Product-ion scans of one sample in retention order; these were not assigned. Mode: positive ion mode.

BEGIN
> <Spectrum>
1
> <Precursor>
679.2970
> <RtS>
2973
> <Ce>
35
401.284	4.0
464.263	15.1
490.148	11.8
508.092	7.7
522.165	30.3
603.213	4.1
611.254	5.4
629.234	12.1
643.229	6.4
647.273	100.0
661.206	3.7
END

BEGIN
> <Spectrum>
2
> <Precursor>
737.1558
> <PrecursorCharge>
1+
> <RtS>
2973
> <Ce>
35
271.074	100.0
433.183	4.3
475.154	2.8
489.148	4.1
519.054	57.6
651.096	14.7
719.119	3.3
END

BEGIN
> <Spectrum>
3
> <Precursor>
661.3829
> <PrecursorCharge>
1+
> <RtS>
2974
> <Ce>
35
321.325	14.6
335.087	21.6
344.737	15.5
367.010	19.5
449.277	13.4
450.233	11.8
478.092	12.0
485.292	22.8
595.079	27.8
611.627	11.5
617.352	28.4
625.294	17.5
629.296	100.0
643.433	93.9
END

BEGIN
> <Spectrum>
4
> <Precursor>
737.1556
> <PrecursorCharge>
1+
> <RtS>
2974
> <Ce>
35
271.091	100.0
433.131	3.8
475.150	2.9
489.217	3.8
519.048	52.7
651.097	12.6
693.203	2.2
718.987	4.1
END

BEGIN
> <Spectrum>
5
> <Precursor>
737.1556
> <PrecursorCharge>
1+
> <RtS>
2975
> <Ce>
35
271.051	100.0
272.057	18.2
433.064	3.8
475.129	2.6
489.139	5.3
519.112	55.6
520.185	15.3
651.130	14.0
652.217	4.6
693.028	2.3
719.082	3.2
END

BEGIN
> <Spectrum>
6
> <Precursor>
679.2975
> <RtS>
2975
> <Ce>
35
315.232	2.2
401.206	4.0
464.254	12.2
490.204	11.9
508.117	8.5
522.174	33.1
587.310	2.3
603.255	3.6
611.303	4.9
619.278	2.8
629.336	12.0
643.279	8.7
647.216	100.0
661.198	3.5
END

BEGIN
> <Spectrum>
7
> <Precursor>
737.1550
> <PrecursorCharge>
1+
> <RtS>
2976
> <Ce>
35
271.061	100.0
433.126	5.1
475.180	3.2
489.213	4.7
519.088	53.3
651.104	14.7
693.241	2.0
719.094	3.8
END

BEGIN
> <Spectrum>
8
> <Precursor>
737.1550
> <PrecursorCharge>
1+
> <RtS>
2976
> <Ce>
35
271.058	100.0
272.142	11.5
433.020	4.1
475.108	2.6
489.179	5.7
519.131	58.3
520.074	10.6
651.101	14.3
652.223	3.7
693.092	2.4
719.054	3.3
END

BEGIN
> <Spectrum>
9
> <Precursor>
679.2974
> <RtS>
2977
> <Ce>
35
373.257	3.6
401.115	3.7
464.261	15.0
490.154	15.9
508.050	7.7
522.259	40.1
587.158	3.1
611.240	6.5
619.596	3.8
629.318	13.2
635.398	3.1
643.299	4.7
647.266	100.0
661.337	4.3
END

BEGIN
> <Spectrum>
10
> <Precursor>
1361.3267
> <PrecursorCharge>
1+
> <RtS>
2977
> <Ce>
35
628.369	62.1
823.378	44.2
862.239	41.4
1019.379	62.3
1163.036	35.1
1311.759	32.1
1317.687	38.2
1329.471	100.0
END

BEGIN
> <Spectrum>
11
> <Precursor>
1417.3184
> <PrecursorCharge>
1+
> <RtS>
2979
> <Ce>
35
737.214	100.0
END

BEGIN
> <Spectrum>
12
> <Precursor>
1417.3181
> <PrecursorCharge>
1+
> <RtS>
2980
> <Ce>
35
1244.482	100.0
END

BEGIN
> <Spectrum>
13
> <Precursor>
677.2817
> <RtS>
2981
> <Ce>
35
215.119	68.6
383.301	30.9
443.345	31.1
446.463	66.2
512.484	100.0
585.398	50.1
601.290	33.7
615.382	44.0
626.884	33.6
629.260	66.6
633.207	44.6
640.614	22.9
659.479	78.2
END

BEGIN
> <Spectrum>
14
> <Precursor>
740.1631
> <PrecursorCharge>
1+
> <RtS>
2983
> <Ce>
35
271.060	100.0
272.153	88.3
273.122	51.6
274.188	14.4
491.226	7.0
519.086	19.3
520.061	34.4
521.129	73.0
522.131	32.2
652.249	6.9
653.131	16.9
654.107	13.6
721.111	5.4
722.149	6.0
END

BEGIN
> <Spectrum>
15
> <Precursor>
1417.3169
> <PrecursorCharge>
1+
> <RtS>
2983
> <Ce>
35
982.266	100.0
1113.875	58.0
1225.298	61.4
END

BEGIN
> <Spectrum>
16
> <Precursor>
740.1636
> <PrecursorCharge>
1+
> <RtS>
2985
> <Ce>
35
271.023	100.0
272.091	97.5
273.063	56.4
274.144	21.3
433.207	4.7
434.166	4.0
491.186	5.0
519.149	16.0
520.134	42.2
521.146	55.0
522.094	52.7
653.108	13.7
654.155	29.0
722.075	9.8
END

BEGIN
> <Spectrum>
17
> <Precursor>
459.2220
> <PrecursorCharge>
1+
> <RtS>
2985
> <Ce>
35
132.977	4.5
135.073	11.8
175.070	23.7
193.100	33.5
211.026	100.0
230.907	2.2
297.187	2.0
397.183	3.0
405.105	2.2
423.178	18.9
440.455	6.2
441.192	18.4
END

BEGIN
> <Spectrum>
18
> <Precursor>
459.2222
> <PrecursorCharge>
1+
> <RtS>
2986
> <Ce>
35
133.029	5.9
135.001	14.5
175.044	24.9
193.124	38.3
211.082	100.0
230.912	2.8
423.028	21.5
440.951	22.8
END

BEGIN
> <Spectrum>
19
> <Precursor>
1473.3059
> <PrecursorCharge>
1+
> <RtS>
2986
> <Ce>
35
1225.599	100.0
END

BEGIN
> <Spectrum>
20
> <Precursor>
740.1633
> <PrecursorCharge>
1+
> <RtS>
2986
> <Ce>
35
271.088	100.0
272.086	88.6
273.072	50.5
274.180	13.3
491.245	6.3
519.113	23.3
520.122	37.2
521.123	69.5
522.125	32.8
652.348	8.4
653.142	19.2
654.148	12.8
721.013	6.2
722.193	5.0
END

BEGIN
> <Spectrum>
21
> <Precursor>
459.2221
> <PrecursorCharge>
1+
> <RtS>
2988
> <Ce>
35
133.116	4.2
135.084	14.5
175.091	23.4
186.952	2.3
193.031	38.3
211.114	100.0
230.931	3.2
397.076	3.2
423.093	18.7
440.230	2.8
441.085	14.4
END

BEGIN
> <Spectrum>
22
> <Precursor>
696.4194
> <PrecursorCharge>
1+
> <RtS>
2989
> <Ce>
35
320.129	19.4
329.116	51.2
379.307	42.1
405.490	33.2
475.148	34.1
516.715	100.0
565.348	17.1
572.098	30.9
637.187	19.4
660.768	56.8
678.194	87.0
END

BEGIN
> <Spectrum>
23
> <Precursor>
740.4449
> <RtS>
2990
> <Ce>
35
234.962	19.1
271.036	89.9
272.113	100.0
273.084	59.1
274.019	26.6
279.022	13.7
322.887	12.1
367.023	10.2
520.154	33.0
521.111	39.8
522.169	64.6
654.193	24.0
704.992	96.0
722.116	9.8
END

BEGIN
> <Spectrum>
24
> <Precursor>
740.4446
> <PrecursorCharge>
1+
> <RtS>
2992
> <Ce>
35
235.077	19.5
271.097	57.6
272.075	69.5
273.086	37.2
274.164	15.4
278.943	24.3
323.021	13.3
367.029	15.2
411.171	8.2
520.185	22.4
521.180	27.7
522.104	41.1
654.141	16.6
705.004	100.0
END

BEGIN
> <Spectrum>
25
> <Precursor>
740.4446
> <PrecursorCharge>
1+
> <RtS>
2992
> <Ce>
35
234.930	25.0
271.043	16.5
272.120	23.7
273.071	23.1
274.229	9.4
278.985	19.4
322.981	18.0
366.972	17.1
410.892	8.8
521.097	10.1
522.152	11.3
523.061	14.7
705.110	94.0
706.075	100.0
END

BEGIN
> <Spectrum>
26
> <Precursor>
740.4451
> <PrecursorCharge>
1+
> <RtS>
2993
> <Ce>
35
235.007	22.4
271.071	24.3
272.113	28.8
273.114	19.8
274.190	8.3
279.076	18.4
323.054	12.2
366.968	11.7
410.928	10.7
455.064	9.8
521.179	14.3
522.130	24.2
704.379	10.6
705.116	100.0
END

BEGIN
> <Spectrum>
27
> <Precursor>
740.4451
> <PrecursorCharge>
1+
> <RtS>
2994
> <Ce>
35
234.941	29.8
236.006	8.8
271.039	15.9
272.097	12.1
273.098	10.9
278.898	26.0
279.952	8.5
323.103	18.0
367.010	17.2
410.989	14.6
542.924	9.2
704.511	14.2
705.253	93.9
706.217	100.0
END

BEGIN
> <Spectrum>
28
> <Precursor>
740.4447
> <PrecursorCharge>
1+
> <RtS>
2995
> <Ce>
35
234.967	24.1
271.095	7.0
272.091	7.0
273.157	8.2
278.885	18.6
323.010	11.9
366.935	13.1
368.046	8.5
411.109	10.2
454.955	6.4
498.904	7.2
523.269	7.2
705.123	54.7
706.183	100.0
END

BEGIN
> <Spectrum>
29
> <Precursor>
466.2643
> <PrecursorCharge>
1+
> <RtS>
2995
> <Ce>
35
212.858	13.2
223.003	15.1
272.015	8.4
275.139	10.7
290.103	18.2
294.958	100.0
301.947	9.4
304.134	23.5
317.263	20.3
329.136	10.5
422.432	10.5
438.012	10.3
448.236	57.4
449.313	20.1
END

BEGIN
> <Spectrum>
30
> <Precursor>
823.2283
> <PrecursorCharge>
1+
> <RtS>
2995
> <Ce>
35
271.028	60.2
433.130	8.1
475.129	2.7
519.067	100.0
575.298	9.1
805.224	3.3
END

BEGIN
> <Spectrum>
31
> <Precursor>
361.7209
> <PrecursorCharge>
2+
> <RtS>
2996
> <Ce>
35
147.009	14.7
192.502	15.2
214.411	32.7
227.028	42.5
268.158	16.9
291.121	14.5
301.162	22.8
318.625	36.0
333.356	18.1
343.208	100.0
344.225	48.2
347.122	34.9
490.200	34.3
515.540	18.1
END

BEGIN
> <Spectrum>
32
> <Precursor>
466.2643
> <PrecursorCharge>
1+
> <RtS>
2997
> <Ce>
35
240.851	6.6
259.305	8.5
269.269	8.1
277.115	8.8
294.932	100.0
303.304	7.0
312.754	27.3
317.096	53.1
368.142	6.2
391.967	6.9
405.795	6.2
448.251	27.1
449.213	13.9
451.952	6.4
END

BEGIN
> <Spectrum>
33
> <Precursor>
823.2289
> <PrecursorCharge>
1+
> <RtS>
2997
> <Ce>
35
271.055	63.4
433.048	7.7
475.148	2.3
519.105	100.0
557.193	2.1
575.212	5.9
805.214	2.0
END

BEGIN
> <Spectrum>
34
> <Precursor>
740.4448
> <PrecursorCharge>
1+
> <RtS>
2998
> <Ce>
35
234.988	10.2
235.950	8.2
237.014	7.8
279.003	10.2
323.063	7.4
324.067	5.5
366.981	6.3
368.067	5.9
369.204	8.9
457.066	7.3
498.883	5.7
705.523	10.6
706.371	45.5
707.119	100.0
END

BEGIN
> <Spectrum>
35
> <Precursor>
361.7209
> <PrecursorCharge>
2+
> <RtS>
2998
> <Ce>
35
214.670	70.5
230.396	19.0
236.509	20.1
252.589	24.6
258.523	63.5
280.489	11.3
283.548	11.0
301.184	47.3
302.488	18.5
303.461	17.3
333.202	32.0
343.194	100.0
344.350	13.7
347.198	11.1
END

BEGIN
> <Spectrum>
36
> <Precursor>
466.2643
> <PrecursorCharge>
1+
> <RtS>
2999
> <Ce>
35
259.304	11.9
269.041	25.0
281.096	13.3
290.184	11.1
295.020	100.0
312.901	16.2
317.153	81.4
330.024	13.9
419.652	22.2
422.321	14.7
425.204	14.9
430.368	10.6
448.059	43.5
449.158	15.1
END

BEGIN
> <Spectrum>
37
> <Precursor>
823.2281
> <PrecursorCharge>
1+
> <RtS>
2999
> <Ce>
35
271.126	60.5
433.043	6.9
475.188	2.4
519.138	100.0
575.240	6.9
805.288	2.0
END

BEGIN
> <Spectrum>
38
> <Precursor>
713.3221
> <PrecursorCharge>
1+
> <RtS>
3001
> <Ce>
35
387.437	33.4
463.418	25.5
465.355	25.0
537.561	25.5
550.667	38.5
551.299	45.3
581.193	89.9
606.459	42.7
613.483	32.2
640.229	25.3
659.165	30.9
694.820	62.4
695.453	100.0
696.182	29.7
END

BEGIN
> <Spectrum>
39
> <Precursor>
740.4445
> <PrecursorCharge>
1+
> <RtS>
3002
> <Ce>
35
234.938	11.4
236.086	6.3
237.136	6.6
279.070	7.2
281.014	5.3
323.124	4.1
325.130	5.5
367.117	5.7
367.998	4.5
369.031	5.8
411.089	4.5
454.916	4.0
705.990	27.6
707.048	100.0
END

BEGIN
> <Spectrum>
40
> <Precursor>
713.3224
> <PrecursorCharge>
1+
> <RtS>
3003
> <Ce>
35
320.214	28.2
325.824	29.8
471.148	39.4
537.258	37.7
549.387	52.4
551.364	59.0
581.235	56.9
639.423	33.4
655.584	32.4
669.392	100.0
681.484	36.6
687.684	27.4
695.293	95.9
696.851	39.8
END

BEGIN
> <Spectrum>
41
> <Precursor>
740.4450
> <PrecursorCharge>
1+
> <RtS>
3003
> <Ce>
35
234.891	12.0
235.977	5.0
237.082	5.6
278.883	6.9
280.064	4.3
281.004	8.0
324.989	4.0
367.062	5.4
367.991	4.5
369.106	7.2
413.080	4.2
705.661	6.9
706.331	23.7
707.100	100.0
END

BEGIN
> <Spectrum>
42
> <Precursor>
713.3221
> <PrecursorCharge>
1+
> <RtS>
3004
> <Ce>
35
303.103	15.7
403.110	22.1
434.322	21.7
505.272	28.4
533.239	32.5
537.312	27.7
549.286	20.9
551.376	100.0
581.095	18.7
594.247	13.4
613.060	21.4
641.590	28.8
669.407	31.2
695.321	72.9
END

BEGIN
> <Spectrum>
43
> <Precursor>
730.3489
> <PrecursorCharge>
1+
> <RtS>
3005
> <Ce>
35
433.194	31.2
468.860	17.5
521.161	19.5
554.474	21.7
566.353	26.1
568.599	19.3
612.512	25.5
640.815	21.2
664.389	18.7
668.474	22.6
670.298	20.0
686.379	100.0
697.485	19.2
702.927	33.0
END

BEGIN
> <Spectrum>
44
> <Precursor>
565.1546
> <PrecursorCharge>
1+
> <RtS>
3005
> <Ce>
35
271.068	100.0
317.105	2.0
403.225	4.5
433.043	44.9
END

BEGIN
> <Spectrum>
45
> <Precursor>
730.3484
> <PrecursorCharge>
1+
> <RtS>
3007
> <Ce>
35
260.982	47.3
271.858	57.6
311.048	42.7
362.920	51.9
367.378	46.9
480.148	70.3
501.419	70.3
568.453	41.0
662.240	65.6
673.882	100.0
684.459	40.6
700.716	82.3
708.368	51.2
712.370	80.5
END

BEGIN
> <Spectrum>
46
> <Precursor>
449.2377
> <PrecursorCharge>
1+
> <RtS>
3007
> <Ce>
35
287.087	100.0
298.222	23.4
324.196	12.3
329.391	6.2
347.101	9.1
389.049	5.4
399.018	12.5
405.207	10.5
413.110	13.4
417.047	7.6
421.426	12.4
431.325	62.2
437.226	8.2
440.036	23.4
END

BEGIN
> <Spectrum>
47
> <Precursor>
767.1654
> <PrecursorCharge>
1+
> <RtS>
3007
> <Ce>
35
258.033	6.4
286.057	2.4
301.174	100.0
343.121	2.7
463.149	6.5
505.119	6.6
519.113	6.8
531.131	2.1
549.078	58.9
681.192	21.1
723.041	4.5
749.015	6.2
END

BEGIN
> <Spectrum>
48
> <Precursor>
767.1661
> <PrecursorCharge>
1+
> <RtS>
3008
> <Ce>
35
258.141	3.7
286.150	2.8
301.099	100.0
463.030	5.8
505.066	5.4
519.127	6.9
531.170	2.9
549.134	58.8
681.146	24.0
723.081	4.2
749.048	6.6
END

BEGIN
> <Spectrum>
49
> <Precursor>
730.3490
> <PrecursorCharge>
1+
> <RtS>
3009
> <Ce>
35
268.973	28.7
271.031	100.0
356.907	19.5
482.589	21.6
493.448	31.9
519.047	26.8
520.389	20.5
566.427	57.3
569.504	26.1
630.403	31.0
657.769	29.0
663.419	19.5
686.321	92.4
712.569	63.5
END

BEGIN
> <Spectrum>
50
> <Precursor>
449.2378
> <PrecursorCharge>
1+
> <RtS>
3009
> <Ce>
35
269.156	8.0
287.189	86.1
298.159	67.5
317.118	24.9
324.076	45.5
371.448	6.9
399.328	14.4
413.282	13.8
420.684	11.1
421.334	21.8
431.138	100.0
432.109	17.3
433.958	12.4
439.718	19.3
END

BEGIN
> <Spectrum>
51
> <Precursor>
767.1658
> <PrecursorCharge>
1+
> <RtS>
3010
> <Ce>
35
258.070	4.1
286.103	3.2
301.127	100.0
463.064	5.9
505.208	4.9
519.177	5.0
549.167	61.5
681.064	21.3
723.026	4.7
749.134	4.1
END

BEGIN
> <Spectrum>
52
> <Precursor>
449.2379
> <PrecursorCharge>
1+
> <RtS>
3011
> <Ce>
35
254.186	13.3
271.172	8.9
287.048	100.0
298.177	84.3
317.192	43.4
324.138	23.1
381.179	9.1
393.344	9.2
399.168	20.2
405.289	18.7
413.232	15.6
420.853	9.1
431.200	76.4
432.325	13.9
END

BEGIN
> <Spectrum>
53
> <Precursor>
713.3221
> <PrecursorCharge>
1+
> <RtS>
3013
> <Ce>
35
315.196	38.7
340.288	24.9
444.835	29.5
451.334	44.3
466.327	50.1
478.070	31.0
552.223	56.0
591.637	25.8
630.374	31.9
647.604	47.0
652.312	29.2
654.161	28.1
669.745	100.0
696.323	57.3
END

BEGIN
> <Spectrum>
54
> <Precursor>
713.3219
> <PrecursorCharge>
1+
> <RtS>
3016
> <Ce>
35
316.019	30.6
366.061	36.9
371.269	24.1
373.127	39.8
492.852	38.6
550.278	28.3
552.364	78.9
582.238	48.9
659.853	23.7
682.440	86.0
686.654	48.4
695.557	100.0
696.279	35.6
699.125	29.7
END

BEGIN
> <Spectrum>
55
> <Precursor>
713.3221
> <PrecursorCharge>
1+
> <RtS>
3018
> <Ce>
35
375.218	36.2
438.818	34.5
519.612	52.2
530.380	37.3
532.315	50.0
534.524	47.3
551.377	35.2
552.441	93.3
647.836	65.5
670.424	45.4
677.892	37.9
683.341	42.7
696.072	99.5
696.845	100.0
END

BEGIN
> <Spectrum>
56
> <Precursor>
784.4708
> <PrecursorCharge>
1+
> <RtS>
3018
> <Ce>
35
234.998	18.5
279.028	17.6
323.043	16.0
367.077	15.0
410.989	11.7
455.002	7.5
499.028	7.9
542.852	8.6
586.980	3.9
631.028	6.8
662.839	3.8
706.781	5.3
748.368	12.4
749.098	100.0
END

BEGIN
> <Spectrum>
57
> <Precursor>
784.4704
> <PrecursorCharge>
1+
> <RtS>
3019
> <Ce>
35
235.016	22.4
278.937	26.4
322.929	18.5
367.030	15.4
411.002	15.6
454.919	10.0
498.963	5.3
542.916	6.0
586.920	4.6
631.163	8.3
662.963	4.2
707.101	3.9
748.466	22.4
749.084	100.0
END

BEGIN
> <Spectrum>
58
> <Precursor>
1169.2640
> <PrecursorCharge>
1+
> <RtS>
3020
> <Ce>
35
361.077	30.5
839.392	30.5
888.235	96.9
1107.730	100.0
1125.466	61.5
1150.746	23.9
END

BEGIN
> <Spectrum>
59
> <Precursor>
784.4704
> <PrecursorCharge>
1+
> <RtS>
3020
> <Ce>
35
234.921	16.5
236.065	9.6
278.824	14.0
323.040	17.7
323.981	7.1
366.948	14.7
368.079	11.2
411.165	9.6
412.126	7.0
454.984	6.1
499.986	6.8
632.006	7.1
749.427	30.2
750.112	100.0
END

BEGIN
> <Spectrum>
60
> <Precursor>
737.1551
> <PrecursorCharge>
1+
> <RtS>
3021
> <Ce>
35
271.030	100.0
519.054	19.3
561.206	3.2
605.084	93.1
651.102	5.3
END

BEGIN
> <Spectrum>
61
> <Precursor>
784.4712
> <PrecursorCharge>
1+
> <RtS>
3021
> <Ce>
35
234.997	24.9
279.068	25.2
323.005	22.9
367.006	20.1
411.033	18.4
454.997	14.1
499.183	9.5
543.024	9.1
586.829	7.4
630.825	9.6
662.989	5.4
706.827	4.9
748.609	33.8
749.244	100.0
END

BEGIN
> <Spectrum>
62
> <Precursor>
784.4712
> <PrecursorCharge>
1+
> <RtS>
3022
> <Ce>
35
234.991	15.3
236.082	8.6
278.987	14.1
279.983	8.0
323.043	9.8
323.933	11.6
366.359	6.2
367.064	11.5
368.081	9.5
411.046	7.0
412.026	7.7
500.184	8.1
749.296	29.2
750.186	100.0
END

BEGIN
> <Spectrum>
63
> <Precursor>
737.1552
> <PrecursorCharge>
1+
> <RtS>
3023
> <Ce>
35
271.065	89.2
519.113	18.3
561.077	5.1
605.072	100.0
651.128	5.4
END

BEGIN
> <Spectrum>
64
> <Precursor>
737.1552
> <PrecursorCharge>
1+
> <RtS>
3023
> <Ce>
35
271.051	100.0
272.109	34.7
403.079	4.3
519.159	16.4
520.184	9.9
561.108	4.4
562.186	3.6
605.099	99.0
606.125	74.7
651.112	6.8
652.126	3.2
END

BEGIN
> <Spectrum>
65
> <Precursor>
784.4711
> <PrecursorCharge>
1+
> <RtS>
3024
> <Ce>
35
234.920	13.6
236.004	4.7
278.898	13.4
279.990	7.9
322.767	8.5
324.047	6.9
367.037	10.8
367.983	7.3
410.776	5.7
412.035	8.2
631.774	7.1
748.636	4.6
749.258	8.3
750.080	100.0
END

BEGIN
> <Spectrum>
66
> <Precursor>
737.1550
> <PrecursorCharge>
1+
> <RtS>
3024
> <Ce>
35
271.040	77.8
519.009	15.9
561.181	4.8
605.075	100.0
651.049	6.0
END

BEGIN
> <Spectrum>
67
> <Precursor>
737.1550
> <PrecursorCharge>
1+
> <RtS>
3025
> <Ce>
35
271.061	88.8
272.088	33.6
403.138	4.1
519.112	16.0
520.161	10.7
561.118	4.1
562.182	3.4
605.139	100.0
606.159	82.9
651.071	6.3
652.067	4.9
END

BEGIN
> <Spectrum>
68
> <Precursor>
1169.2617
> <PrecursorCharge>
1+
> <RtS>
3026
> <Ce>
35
583.361	100.0
END

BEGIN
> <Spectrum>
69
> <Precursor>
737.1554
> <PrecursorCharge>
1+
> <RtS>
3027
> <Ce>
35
271.107	72.4
272.076	14.5
403.191	3.7
519.118	11.8
520.223	4.9
561.115	5.7
605.133	100.0
606.083	37.6
651.084	5.4
END

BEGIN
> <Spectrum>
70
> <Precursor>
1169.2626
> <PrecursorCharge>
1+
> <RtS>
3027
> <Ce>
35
949.704	100.0
993.665	88.9
END

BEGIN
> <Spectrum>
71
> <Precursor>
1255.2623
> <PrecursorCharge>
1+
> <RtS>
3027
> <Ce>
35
413.142	34.0
454.841	75.3
736.502	33.6
1062.495	63.4
1123.135	100.0
1201.384	43.4
1222.648	38.5
END

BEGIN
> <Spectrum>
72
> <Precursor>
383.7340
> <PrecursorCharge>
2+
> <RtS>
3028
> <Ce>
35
236.535	25.7
248.974	16.0
258.320	19.7
261.284	49.0
280.280	34.1
286.836	16.3
302.553	18.9
325.008	52.1
326.056	56.2
355.077	20.5
356.361	26.5
365.185	100.0
375.020	29.8
490.355	15.6
END

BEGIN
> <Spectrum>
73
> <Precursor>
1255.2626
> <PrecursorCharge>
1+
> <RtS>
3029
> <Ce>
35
415.924	97.8
737.651	40.9
1151.949	100.0
1236.574	39.9
END

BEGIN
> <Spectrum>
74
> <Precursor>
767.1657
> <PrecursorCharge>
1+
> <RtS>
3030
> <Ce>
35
258.122	8.9
287.214	5.2
301.096	100.0
302.072	73.6
464.130	5.3
506.223	4.3
519.237	4.9
520.136	6.8
549.124	34.9
550.129	67.6
681.186	10.4
682.184	26.5
724.243	4.5
750.100	6.1
END

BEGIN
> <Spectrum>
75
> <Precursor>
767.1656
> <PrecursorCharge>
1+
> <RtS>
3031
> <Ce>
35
258.160	4.9
286.101	4.3
301.126	100.0
463.031	4.9
505.184	4.3
519.241	4.4
531.088	2.6
549.108	62.4
681.232	18.5
723.146	3.4
749.012	4.8
END

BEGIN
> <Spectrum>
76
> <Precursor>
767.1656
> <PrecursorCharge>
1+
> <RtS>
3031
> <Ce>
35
258.093	8.2
259.106	4.0
301.155	100.0
302.176	74.6
463.076	4.4
464.056	7.2
519.158	4.3
520.143	6.2
549.079	28.8
550.103	73.7
681.271	8.0
682.135	28.4
724.124	5.4
750.271	6.5
END

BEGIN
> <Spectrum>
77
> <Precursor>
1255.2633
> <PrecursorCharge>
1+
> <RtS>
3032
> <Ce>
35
672.389	43.5
677.305	100.0
963.281	31.3
1084.970	71.4
1193.014	39.6
1237.604	51.7
END

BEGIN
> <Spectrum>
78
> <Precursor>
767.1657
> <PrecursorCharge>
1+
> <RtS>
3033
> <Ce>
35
258.062	4.1
286.058	3.6
301.074	100.0
463.142	5.4
505.163	4.5
519.148	4.2
531.159	2.1
549.080	57.6
681.130	19.1
723.022	3.3
749.035	5.0
END

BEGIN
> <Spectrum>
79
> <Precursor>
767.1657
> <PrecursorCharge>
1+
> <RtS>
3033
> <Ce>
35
258.147	9.4
287.196	5.1
301.161	100.0
302.157	82.8
464.125	6.9
506.213	5.9
520.246	7.9
532.206	4.3
549.153	33.2
550.148	74.6
681.240	8.6
682.183	28.3
724.201	6.1
750.024	8.4
END

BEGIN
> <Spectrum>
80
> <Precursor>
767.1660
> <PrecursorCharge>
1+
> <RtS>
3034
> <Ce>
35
258.183	5.7
286.122	3.3
301.075	100.0
463.133	5.5
505.162	4.8
519.286	5.0
531.166	2.2
549.091	60.0
681.201	20.2
723.043	3.6
749.130	5.9
END

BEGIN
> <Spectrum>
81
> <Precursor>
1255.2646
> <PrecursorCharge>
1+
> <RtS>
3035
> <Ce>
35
575.078	100.0
END

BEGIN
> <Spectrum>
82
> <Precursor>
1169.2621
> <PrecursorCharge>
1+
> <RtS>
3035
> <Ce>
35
437.390	53.4
624.920	16.3
809.232	33.0
974.923	83.3
1008.531	100.0
1126.265	55.4
END

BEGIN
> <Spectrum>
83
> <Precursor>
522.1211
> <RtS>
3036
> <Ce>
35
271.050	54.5
272.045	100.0
273.120	68.4
274.131	59.5
433.357	2.6
434.085	8.2
435.262	16.7
436.105	34.7
477.237	2.3
478.165	8.8
504.038	6.7
END

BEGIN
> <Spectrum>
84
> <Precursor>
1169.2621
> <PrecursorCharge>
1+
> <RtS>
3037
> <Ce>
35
604.914	94.6
651.038	100.0
664.546	75.7
1027.867	63.4
END

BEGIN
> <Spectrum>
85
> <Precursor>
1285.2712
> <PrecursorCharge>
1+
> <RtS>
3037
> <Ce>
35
666.702	100.0
784.154	20.3
906.441	31.2
940.581	94.4
941.418	33.3
1020.770	36.8
1253.359	29.3
1267.568	73.7
END

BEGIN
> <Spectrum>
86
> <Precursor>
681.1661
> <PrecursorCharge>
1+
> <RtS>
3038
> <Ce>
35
258.095	2.7
286.113	9.2
301.040	100.0
463.069	4.5
505.089	3.1
549.103	48.9
595.027	6.2
END

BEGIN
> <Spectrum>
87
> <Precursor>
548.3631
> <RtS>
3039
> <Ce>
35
190.849	24.5
234.280	7.1
235.027	18.2
265.025	6.2
278.788	14.3
309.080	13.0
323.032	27.7
367.034	12.2
411.110	9.6
429.254	7.9
455.066	6.1
512.337	5.8
530.391	86.8
531.154	100.0
END

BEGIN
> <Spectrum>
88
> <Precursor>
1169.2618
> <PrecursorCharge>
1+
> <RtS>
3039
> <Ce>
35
472.272	66.7
621.541	100.0
710.025	72.2
990.396	97.4
1006.317	52.6
1126.449	45.0
END

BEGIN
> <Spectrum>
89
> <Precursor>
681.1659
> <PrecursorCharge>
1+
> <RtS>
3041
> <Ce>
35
258.036	2.4
286.114	9.4
301.082	100.0
463.178	5.0
505.194	2.8
549.027	46.2
595.046	6.0
END

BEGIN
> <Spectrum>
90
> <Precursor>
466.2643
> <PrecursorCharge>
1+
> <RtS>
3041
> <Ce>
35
137.002	15.4
253.273	15.1
257.174	20.0
286.811	14.2
290.218	16.5
295.233	100.0
316.719	21.9
345.084	14.2
360.319	32.3
430.077	13.8
431.316	35.9
448.415	63.8
449.203	26.8
457.148	31.9
END

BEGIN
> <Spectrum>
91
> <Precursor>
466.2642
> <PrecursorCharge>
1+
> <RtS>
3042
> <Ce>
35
199.974	8.9
258.235	9.2
259.128	18.1
274.024	9.9
277.164	8.0
290.193	17.5
294.958	87.6
295.970	8.8
316.969	52.5
413.254	8.1
439.338	11.0
448.212	100.0
449.017	44.8
456.896	9.1
END

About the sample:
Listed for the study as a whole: Petroselinum crispum, blank sample
Instrument: LTQ-FT (Thermo Fisher Scientific)
Sample: treatment: greenhouse grown; tissue: shoot; cultivar: Paramount; organism: Petroselinum crispum
Data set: LC-MS analysis of parsley
